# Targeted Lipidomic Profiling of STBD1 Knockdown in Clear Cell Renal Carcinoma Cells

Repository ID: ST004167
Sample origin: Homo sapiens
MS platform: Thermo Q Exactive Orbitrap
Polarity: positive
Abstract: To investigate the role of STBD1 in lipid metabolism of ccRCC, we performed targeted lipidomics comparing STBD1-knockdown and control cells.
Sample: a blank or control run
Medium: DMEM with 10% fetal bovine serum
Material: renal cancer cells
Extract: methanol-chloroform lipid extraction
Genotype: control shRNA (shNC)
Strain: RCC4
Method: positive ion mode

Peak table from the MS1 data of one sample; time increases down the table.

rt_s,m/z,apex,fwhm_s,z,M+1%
118,1295.5852,7.4e4,5,1,64
118,363.3103,7.3e4,10,-,-
118,453.4412,5.5e4,10,-,-
118,680.3476,5.5e4,11,-,-
118,439.4260,5.0e4,8,-,-
118,308.2948,4.8e4,16,-,-
118,410.3741,3.8e4,10,-,-
118,399.3084,3.4e4,16,-,-
118,385.2931,2.9e4,8,-,-
118,1010.6015,2.8e4,8,-,-
118,225.1845,2.3e4,11,-,-
118,434.3627,2.2e4,16,-,-
119,296.3311,1.5e5,13,-,-
119,697.3610,1.2e5,11,1,44
119,418.3678,8.8e4,8,1,30
119,335.2943,8.4e4,17,-,-
119,333.2997,7.3e4,13,-,-
119,370.3316,5.9e4,13,-,-
119,540.4471,5.1e4,32,-,-
119,581.2418,3.8e4,10,-,-
119,397.3790,2.9e4,10,-,-
119,330.3001,2.4e4,11,-,-
121,480.3452,9.3e4,11,1,30
121,319.2843,6.6e4,11,-,-
121,282.3155,6.4e4,10,-,-
121,414.3579,1.8e4,12,-,-
121,542.2684,1.7e4,6,-,-
122,692.4164,1.0e5,12,1,40
122,677.2651,6.4e4,10,-,-
122,543.3979,4.1e4,13,-,-
122,521.3851,3.2e4,13,2,48
122,727.2750,2.9e4,10,-,-
122,341.2671,2.9e4,10,-,-
122,768.0704,2.7e4,23,-,-
122,398.3630,2.5e4,8,-,-
122,242.2477,2.0e4,10,-,-
124,502.3745,1.2e5,11,-,-
124,429.4417,1.0e5,12,-,-
124,348.3262,7.5e4,10,-,-
124,310.3103,7.2e4,7,-,-
124,499.3726,5.1e4,18,2,45
124,679.4184,2.5e4,11,-,-
124,370.4044,2.0e4,8,-,-
124,396.3471,1.9e4,10,-,-
124,720.4480,1.8e4,10,-,-
124,214.0062,1.7e4,38,-,-
126,510.3566,5.9e4,13,1,39
126,665.4998,4.2e4,18,2,90
126,368.3890,4.1e4,12,-,-
126,675.3895,4.1e4,12,1,54
126,738.5473,2.2e4,8,2,63
126,506.3616,2.2e4,13,-,-
126,316.2306,1.8e4,8,-,-
127,438.2984,3.5e5,10,1,22
127,487.2672,7.2e4,12,1,26
127,327.3734,4.5e4,20,1,30
127,666.4348,3.5e4,13,1,33
127,404.3160,3.0e4,12,-,-
127,504.3426,2.8e4,12,-,-
127,695.3926,2.5e4,10,-,-
127,503.2409,2.3e4,8,-,-
127,473.4682,2.3e4,12,-,-
129,892.6576,3.1e4,18,-,-
131,284.2950,1.6e5,12,1,23
131,270.3156,4.7e4,12,-,-
131,477.3591,3.8e4,12,-,-
131,556.3982,2.6e4,13,-,-
131,536.3723,1.9e4,13,-,-
132,508.3770,1.0e5,13,1,30
132,490.4470,4.9e4,11,1,30
132,578.4789,1.9e4,10,-,-
132,936.6830,1.8e4,16,1,51
132,570.2341,1.7e4,15,-,-
132,740.3160,1.7e4,12,-,-
134,464.3143,8.6e4,13,1,24
134,440.3143,8.2e4,11,1,28
134,455.3464,3.6e4,11,2,53
134,554.2597,2.3e4,13,-,-
135,351.3233,1.6e5,10,-,-
135,767.5686,2.3e4,21,-,-
137,446.4208,4.0e5,12,1,26
137,468.4033,1.3e5,12,1,29
137,694.5216,7.1e4,21,2,75
137,848.6311,6.6e4,13,-,-
137,650.4398,3.7e4,16,1,46
137,421.3790,1.8e4,7,-,-
137,862.6286,1.7e4,11,-,-
139,424.3762,3.6e5,11,1,35
139,534.4522,2.1e5,10,1,40
139,407.2557,1.4e5,10,1,19
139,299.2581,1.1e5,11,1,22
139,804.6052,1.1e5,13,1,32
139,405.2036,5.5e4,13,1,30
139,693.3254,3.6e4,13,-,-
139,411.1714,2.8e4,12,-,-
139,425.2664,2.8e4,8,-,-
139,796.5896,2.8e4,23,-,-
139,466.3302,2.7e4,10,-,-
139,470.3240,2.1e4,10,-,-
139,383.2217,1.9e4,11,-,-
139,512.3716,1.7e4,8,-,-
140,447.2480,1.6e5,11,1,25
140,352.1084,1.3e5,46,1,12
140,716.5525,1.1e5,13,1,40
140,760.5789,9.8e4,11,1,50
140,323.3421,9.3e4,10,1,19
140,421.1778,4.3e4,15,1,36
140,378.3346,3.8e4,11,-,-
140,463.2225,3.8e4,11,-,-
140,425.1979,3.8e4,48,-,-
140,698.5000,3.6e4,13,1,67
140,357.3700,2.5e4,8,-,-
140,717.8567,2.4e4,14,-,-
140,261.1310,2.0e4,34,-,-
140,840.6160,1.9e4,16,2,97
140,693.5032,1.7e4,11,-,-
140,440.3505,1.7e4,8,-,-
142,370.4043,3.1e5,11,1,27
142,435.3946,1.1e5,10,1,28
142,475.3874,7.0e4,10,1,41
142,501.4994,5.2e4,11,1,33
142,745.5554,2.8e4,23,2,101
142,676.4551,2.3e4,15,-,-
142,340.3938,2.1e4,11,-,-
142,268.2271,2.0e4,19,-,-
142,297.2062,1.8e4,31,-,-
144,453.2291,2.9e5,49,1,15
144,380.3498,2.6e5,8,1,26
144,439.2134,1.6e5,49,1,17
144,312.3624,1.2e5,10,1,19
144,341.3528,7.4e4,10,1,21
144,300.2896,7.1e4,10,-,-
144,818.6019,2.9e4,24,2,87
144,306.2043,2.7e4,14,-,-
144,615.1201,2.5e4,13,3,88
144,600.4447,2.5e4,14,3,87
144,649.4774,2.3e4,23,-,-
144,307.3108,2.1e4,10,-,-
144,712.8506,2.0e4,15,3,85
144,663.8176,1.9e4,19,3,133
144,550.4064,1.7e4,13,-,-
145,723.5422,1.1e5,19,2,79
145,628.4999,1.1e5,13,1,34
145,672.5261,1.0e5,13,1,41
145,826.1120,3.5e4,25,-,-
145,797.0916,3.3e4,18,2,54
145,653.8146,3.3e4,13,-,-
145,654.4830,2.2e4,13,-,-
145,307.2267,1.7e4,11,-,-
147,427.3035,3.5e4,11,-,-
147,384.3837,2.9e4,11,-,-
147,585.7693,2.1e4,20,3,116
147,434.3607,2.0e4,13,-,-
147,330.2460,1.8e4,10,-,-
148,408.2934,2.9e5,10,1,28
148,355.3684,2.3e5,11,1,24
148,490.4597,1.7e5,11,1,30
148,430.2755,1.1e5,10,-,-
148,321.3265,7.0e4,11,1,22
148,395.4362,5.3e4,10,1,29
148,313.3578,5.2e4,18,1,27
148,683.8342,1.8e4,33,-,-
148,751.5458,1.8e4,35,-,-
148,943.1852,1.7e4,15,-,-
150,371.1015,4.2e4,12,1,25
150,328.3574,2.5e4,8,-,-
150,245.7332,2.5e4,11,-,-
150,649.1428,2.3e4,15,-,-
150,869.6376,2.1e4,26,2,90
150,514.3537,1.8e4,10,-,-
152,584.4740,9.5e4,13,1,32
152,546.3536,8.4e4,13,1,33
152,428.3737,8.3e4,13,1,29
152,326.3055,5.6e4,10,1,18
152,619.7925,2.4e4,18,-,-
152,554.1767,2.1e4,10,-,-
152,590.7760,1.9e4,28,-,-
152,397.3682,1.7e4,10,-,-
153,314.3418,3.0e5,12,1,23
153,399.3948,5.2e4,12,1,23
153,395.3639,5.0e4,12,1,25
153,346.3470,5.0e4,10,1,26
153,774.5752,3.9e4,21,2,98
153,847.6234,3.1e4,25,2,83
153,634.4684,2.1e4,16,3,102
153,950.6986,2.0e4,15,1,44
153,614.3417,1.9e4,11,-,-
153,942.6841,1.7e4,12,-,-
155,336.3262,3.4e5,12,1,25
155,392.2927,1.6e5,12,1,27
155,540.4478,8.6e4,13,1,29
155,550.3878,7.7e4,13,1,30
155,579.5445,6.6e4,13,1,33
155,398.3744,6.4e4,10,1,28
155,319.2995,4.6e4,10,1,22
155,212.2010,3.8e4,12,-,-
155,506.3801,2.8e4,15,2,54
155,413.4102,2.7e4,10,-,-
155,683.1658,2.5e4,20,3,104
155,342.3733,2.4e4,12,-,-
